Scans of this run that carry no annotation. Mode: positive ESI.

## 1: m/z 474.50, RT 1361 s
large [>40%]: [469.3869; 434.3707; 433.3663; 415.3545]
medium [10-40%]: [470.3903; 463.3786; 459.3815; 457.3642; 451.3753; 449.3625; 441.3705; 431.3603; 417.3673; 416.3583; 405.3712; 397.3463; 291.2315; 263.2347]

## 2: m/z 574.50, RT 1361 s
large [>40%]: [563.4245; 561.4786; 559.4663; 557.4506; 281.2451]
medium [10-40%]: [564.4301; 562.4847; 560.4696; 558.4586; 521.4177; 339.2491; 317.2662; 299.2560; 282.2497; 279.2303; 263.2349; 207.1742; 189.1629]

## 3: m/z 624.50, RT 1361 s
large [>40%]: [620.4789; 619.4763; 617.4553; 615.4401; 614.4288; 613.4244; 609.4557; 607.4414; 605.4240; 603.4557; 591.4642; 281.2481; 279.2334]
medium [10-40%]: [611.4695; 608.4556; 606.4234; 593.4784; 575.4654]

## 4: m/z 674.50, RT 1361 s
large [>40%]: [664.4598; 663.4568; 651.4614]
medium [10-40%]: [667.4440; 666.4617; 665.4503; 661.4317; 657.4617; 653.4604; 652.4669; 650.4463; 608.3908; 607.3931; 552.3364; 551.3276; 495.2665]
small [<10%]: [659.4359; 609.2747]

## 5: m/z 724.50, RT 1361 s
large [>40%]: [704.5728; 703.5770; 184.0722]
medium [10-40%]: [717.4965; 715.5347; 714.5238; 707.4667; 706.5504; 705.5689; 705.4810; 701.5596; 701.4114; 663.4590]
small [<10%]: [722.4836; 718.5204; 716.5488; 712.6122; 710.5043]

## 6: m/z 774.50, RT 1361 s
large [>40%]: [759.5695; 758.5626; 184.0716]
medium [10-40%]: [761.5795; 760.5753]
small [<10%]: [767.5513; 766.5607; 763.5403; 762.5777; 757.5583; 756.5323; 755.5224; 754.5220; 737.4537; 283.2606; 185.0754]

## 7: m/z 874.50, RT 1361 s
large [>40%]: [869.5978; 868.5941]
medium [10-40%]: [874.5089; 871.5612; 870.5951; 867.5474; 856.5758; 855.5745; 854.5670; 852.5925; 851.5684; 309.2757]
small [<10%]: [872.4269; 863.4835; 858.5753; 857.5921; 857.4800; 853.6094]

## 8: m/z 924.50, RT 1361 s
large [>40%]: [913.6078; 912.6192]
medium [10-40%]: [914.6321; 910.6068; 908.2542; 903.4969; 902.5591; 901.5039; 895.5887; 309.2800]
small [<10%]: [924.5090; 918.5692; 916.6023; 911.6086; 911.5569; 910.5558; 909.5881; 903.6146]

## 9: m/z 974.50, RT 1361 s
large [>40%]: [956.6368]
medium [10-40%]: [971.0132; 963.4716; 962.7151; 961.6200; 960.6809; 958.6630; 957.6343; 939.6135; 309.2811]
small [<10%]: [972.6422; 972.3427; 967.9353; 966.6353; 961.7315; 959.6517; 953.6061; 951.6166]

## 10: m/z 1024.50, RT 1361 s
large [>40%]: [1005.7255; 1004.7097]
medium [10-40%]: [1021.6363; 1006.7161; 1002.7143; 1001.6965; 1000.6735; 309.2792]
small [<10%]: [1022.6876; 1013.6552; 1012.7203; 1012.6573; 1011.5432; 1010.3712; 1008.3612; 1003.8594; 937.7056; 797.4949]

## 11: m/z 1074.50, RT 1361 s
large [>40%]: [1070.6851; 1069.6764; 1052.7327]
medium [10-40%]: [1071.6899; 1069.5922; 1067.7778; 1065.6718; 1058.6649; 1054.7400; 1053.7175; 1050.8361; 505.3861; 309.2756; 308.2639; 307.2680]
small [<10%]: [1071.6437; 1055.7125; 191.0741]

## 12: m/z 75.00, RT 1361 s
large [>40%]: [60.0449; 59.0500]
medium [10-40%]: [69.0453; 65.0402; 61.0348; 53.0389; 53.0025]
small [<10%]: [73.0640; 72.0808; 72.0455; 70.0651; 68.0514; 63.0234; 58.8772; 55.0552; 52.0295; 51.0223; 50.0159]

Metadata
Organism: Homo sapiens
Mass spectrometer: TripleTOF 5600+
Material: serum
Method: SWATH positive mode
Clinical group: NASH without carcinoma
Study: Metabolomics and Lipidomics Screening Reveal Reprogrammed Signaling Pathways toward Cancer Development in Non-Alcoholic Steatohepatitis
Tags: NASH, HCC, Cancer, Metabolomics
MassIVE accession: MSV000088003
